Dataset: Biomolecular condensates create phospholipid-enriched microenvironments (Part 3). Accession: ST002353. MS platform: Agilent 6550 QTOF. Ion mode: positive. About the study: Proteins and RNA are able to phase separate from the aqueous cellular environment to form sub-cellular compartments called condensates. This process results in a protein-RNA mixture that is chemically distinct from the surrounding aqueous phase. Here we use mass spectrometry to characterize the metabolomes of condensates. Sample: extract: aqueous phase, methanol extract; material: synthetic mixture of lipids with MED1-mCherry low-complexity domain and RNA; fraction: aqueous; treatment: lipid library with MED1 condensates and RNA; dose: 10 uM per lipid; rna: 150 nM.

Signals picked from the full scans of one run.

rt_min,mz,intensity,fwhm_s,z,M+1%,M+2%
25.41,272.221,2.6e3,6,-,-,-
25.41,349.194,2.2e3,9,-,-,-
25.42,155.030,8.7e3,32,-,-,-
25.42,291.227,6.5e3,6,-,-,-
25.42,629.151,5.8e3,22,-,-,-
25.42,256.187,4.4e3,11,-,-,-
25.42,381.165,4.1e3,14,-,-,-
25.42,256.260,4.0e3,13,-,-,-
25.42,322.293,4.0e3,19,-,-,-
25.42,425.294,3.7e3,9,-,-,-
25.42,254.175,2.5e3,17,-,-,-
25.42,177.012,2.5e3,8,-,-,-
25.44,210.191,9.9e3,40,-,-,-
25.44,354.242,7.0e3,30,-,-,-
25.44,299.233,4.4e3,7,-,-,-
25.44,256.126,2.8e3,12,-,-,-
25.44,373.233,2.4e3,10,-,-,-
25.44,133.098,2.1e3,10,-,-,-
25.46,327.224,1.0e4,12,-,-,-
25.46,715.488,6.0e3,33,1,52,-
25.46,295.262,4.4e3,19,-,-,-
25.46,747.478,4.4e3,21,-,-,-
25.46,101.059,3.2e3,11,-,-,-
25.46,107.067,2.6e3,9,-,-,-
25.46,244.225,2.5e3,21,-,-,-
25.46,363.252,2.4e3,19,-,-,-
25.47,258.173,7.0e3,11,-,-,-
25.47,368.226,6.8e3,38,-,-,-
25.47,397.232,2.2e3,11,-,-,-
25.49,379.181,3.0e4,23,1,19,-
25.49,643.167,4.7e3,18,-,-,-
25.49,415.243,3.4e3,26,-,-,-
25.49,218.137,3.2e3,15,-,-,-
25.49,665.149,2.3e3,11,-,-,-
25.49,270.249,2.2e3,9,-,-,-
25.51,240.162,5.1e3,7,-,-,-
25.51,153.127,3.5e3,20,-,-,-
25.51,387.251,3.3e3,17,-,-,-
25.51,412.285,2.5e3,16,-,-,-
25.51,163.146,2.0e3,8,-,-,-
25.52,327.260,5.0e3,22,-,-,-
25.52,151.075,2.9e3,12,-,-,-
25.52,284.262,2.3e3,11,-,-,-
25.54,372.254,7.0e3,43,-,-,-
25.54,681.123,4.3e3,15,-,-,-
25.54,350.162,3.0e3,9,-,-,-
25.54,344.013,3.0e3,13,-,-,-
25.56,117.112,1.1e4,20,-,-,-
25.56,244.191,3.9e3,13,-,-,-
25.56,115.080,3.5e3,12,-,-,-
25.56,356.321,2.7e3,17,-,-,-
25.56,748.481,2.2e3,5,-,-,-
25.57,284.204,5.3e4,62,-,-,-
25.57,375.017,4.6e3,14,-,-,-
25.57,129.060,3.1e3,12,-,-,-
25.59,363.320,5.4e3,22,-,-,-
25.59,667.108,4.3e3,14,-,-,-
25.59,280.196,3.7e3,13,-,-,-
25.59,285.132,2.9e3,10,-,-,-
25.59,180.108,2.6e3,14,-,-,-
25.59,381.066,2.3e3,7,-,-,-
25.61,274.199,4.8e3,11,-,-,-
25.61,385.131,4.5e3,27,-,-,-
25.61,425.300,4.2e3,20,-,-,-
25.61,357.237,3.2e3,18,-,-,-
25.61,324.274,2.9e3,9,-,-,-
25.61,354.309,2.4e3,8,-,-,-
25.61,155.146,2.2e3,5,-,-,-
25.62,229.178,5.0e3,28,-,-,-
25.62,389.032,3.5e3,14,-,-,-
25.62,357.127,3.2e3,12,-,-,-
25.62,125.102,3.2e3,13,-,-,-
25.62,258.203,3.1e3,6,-,-,-
25.64,229.087,5.8e3,37,-,-,-
25.64,401.208,5.2e3,24,-,-,-
25.64,88.074,4.6e3,20,-,-,-
25.64,127.111,2.2e3,6,-,-,-
25.66,327.213,9.3e3,8,-,-,-
25.66,226.187,5.2e3,12,-,-,-
25.67,353.035,1.8e4,21,-,-,-
25.67,367.050,1.3e4,20,1,18,-
25.67,317.129,7.9e3,11,-,-,-
25.67,207.134,4.6e3,6,-,-,-
25.67,397.267,4.3e3,30,-,-,-
25.67,185.116,3.7e3,10,-,-,-
25.67,147.067,3.4e3,9,-,-,-
25.67,343.294,2.6e3,11,-,-,-
25.67,300.218,2.3e3,11,-,-,-
25.67,121.100,2.2e3,18,-,-,-
25.69,239.161,2.3e4,21,-,-,-
25.69,339.225,7.0e3,33,-,-,-
25.69,349.305,7.0e3,22,-,-,-
25.69,309.284,5.6e3,20,-,-,-
25.69,217.121,4.8e3,19,-,-,-
25.69,683.082,4.4e3,15,-,-,-
25.69,357.202,4.4e3,25,-,-,-
25.69,697.097,4.1e3,10,-,-,-
25.69,192.108,3.4e3,20,-,-,-
25.69,299.259,3.1e3,9,-,-,-
25.69,233.114,3.0e3,21,-,-,-
25.70,191.104,1.0e4,52,-,-,-
25.70,285.210,9.6e3,52,-,-,-
25.70,313.209,7.3e3,13,-,-,-
25.70,291.229,5.4e3,7,-,-,-
25.70,405.007,4.2e3,11,-,-,-
25.70,347.295,4.1e3,23,-,-,-
25.70,379.152,3.7e3,6,-,-,-
25.70,101.022,2.6e3,9,-,-,-
25.72,461.357,2.0e4,94,1,28,-
25.72,381.237,2.0e4,51,1,26,-
25.72,119.087,8.5e3,64,-,-,-
25.72,297.226,5.5e3,6,-,-,-
25.72,365.242,4.3e3,8,-,-,-
25.72,355.293,3.5e3,24,-,-,-
25.72,735.052,2.7e3,7,-,-,-
25.74,343.222,5.1e4,20,1,24,-
25.74,198.159,2.7e4,15,-,-,-
25.74,337.212,1.5e4,31,-,-,-
25.74,149.128,1.4e4,12,-,-,-
25.74,143.115,1.2e4,19,-,-,-
25.74,129.101,1.2e4,17,-,-,-
25.74,225.052,1.1e4,13,-,-,-
25.74,411.285,6.9e3,40,-,-,-
25.74,390.991,5.6e3,13,-,-,-
25.74,130.096,5.6e3,12,-,-,-
25.74,699.056,5.1e3,8,-,-,-
25.74,713.072,4.3e3,8,-,-,-
25.74,451.316,3.3e3,23,-,-,-
25.74,751.027,3.2e3,5,-,-,-
25.75,184.144,4.1e4,6,-,-,-
25.75,369.009,3.9e4,6,1,16,17
25.75,136.939,3.6e4,5,-,-,-
25.75,383.024,3.0e4,5,-,-,-
25.75,38.961,2.8e4,7,-,-,-
25.75,178.122,2.8e4,4,-,-,-
25.75,192.137,2.6e4,5,-,-,-
25.75,206.140,2.2e4,5,-,-,-
25.75,406.965,1.7e4,5,-,-,-
25.75,122.093,1.6e4,30,-,-,-
25.75,125.106,1.5e4,4,-,-,-
25.75,139.121,1.2e4,5,-,-,-
25.75,289.192,1.1e4,13,-,-,-
25.75,242.284,8.9e3,6,-,-,-
25.75,420.981,8.9e3,4,-,-,-
25.75,126.102,6.7e3,6,-,-,-
25.75,119.118,6.6e3,4,-,-,-
25.75,208.085,6.5e3,4,-,-,-
25.75,196.143,6.4e3,8,-,-,-
25.75,273.048,5.8e3,9,-,-,-
25.75,230.181,5.4e3,7,-,-,-
25.75,387.096,5.1e3,7,-,-,-
25.75,324.129,4.5e3,10,-,-,-
25.75,214.151,4.1e3,15,-,-,-
25.75,150.128,4.1e3,8,-,-,-
25.75,208.959,4.0e3,6,-,-,-
25.77,86.094,5.2e4,4,-,-,-
25.77,88.110,4.5e4,5,-,-,-
25.77,330.225,4.1e4,5,-,-,-
25.77,350.267,3.8e4,4,-,-,-
25.77,366.262,3.4e4,4,-,-,-
25.77,90.089,3.4e4,4,-,-,-
25.77,263.103,3.2e4,22,1,15,-
25.77,116.141,3.1e4,4,-,-,-
25.77,398.288,3.0e4,5,1,27,-
25.77,124.110,2.7e4,4,-,-,-
25.77,148.111,2.6e4,4,-,-,-
25.77,176.139,2.2e4,23,-,-,-
25.77,128.116,2.1e4,4,-,-,-
25.77,138.126,1.6e4,4,-,-,-
25.77,136.110,1.5e4,5,-,-,-
25.77,367.256,1.5e4,68,-,-,-
25.77,110.095,1.5e4,4,-,-,-
25.77,113.105,1.4e4,4,-,-,-
25.77,295.127,1.4e4,6,-,-,-
25.77,147.113,9.2e3,6,-,-,-
25.77,155.151,9.0e3,5,-,-,-
25.77,383.964,7.1e3,13,-,-,-
25.77,60.078,6.8e3,11,-,-,-
25.77,154.130,6.8e3,5,-,-,-
25.77,290.195,5.5e3,14,-,-,-
25.77,142.094,3.2e3,12,-,-,-
25.79,379.179,3.2e4,5,-,-,-
25.79,298.235,3.0e4,6,1,23,-
25.79,351.151,2.8e4,11,-,-,-
25.79,324.217,2.4e4,13,-,-,-
25.79,354.261,2.0e4,7,-,-,-
25.79,100.084,1.7e4,6,-,-,-
25.79,358.255,1.4e4,13,-,-,-
25.79,368.242,1.4e4,6,-,-,-
25.79,661.101,1.2e4,13,-,-,-
25.79,354.228,1.1e4,12,-,-,-
25.79,675.115,8.9e3,10,-,-,-
25.79,298.199,8.7e3,19,-,-,-
25.79,296.294,8.4e3,4,-,-,-
25.79,300.213,6.1e3,7,-,-,-
25.79,316.208,5.9e3,7,-,-,-
25.79,314.269,4.1e3,21,-,-,-
25.80,386.256,1.3e4,52,-,-,-
25.80,659.141,1.0e4,14,-,-,-
25.82,355.225,7.4e3,29,-,-,-
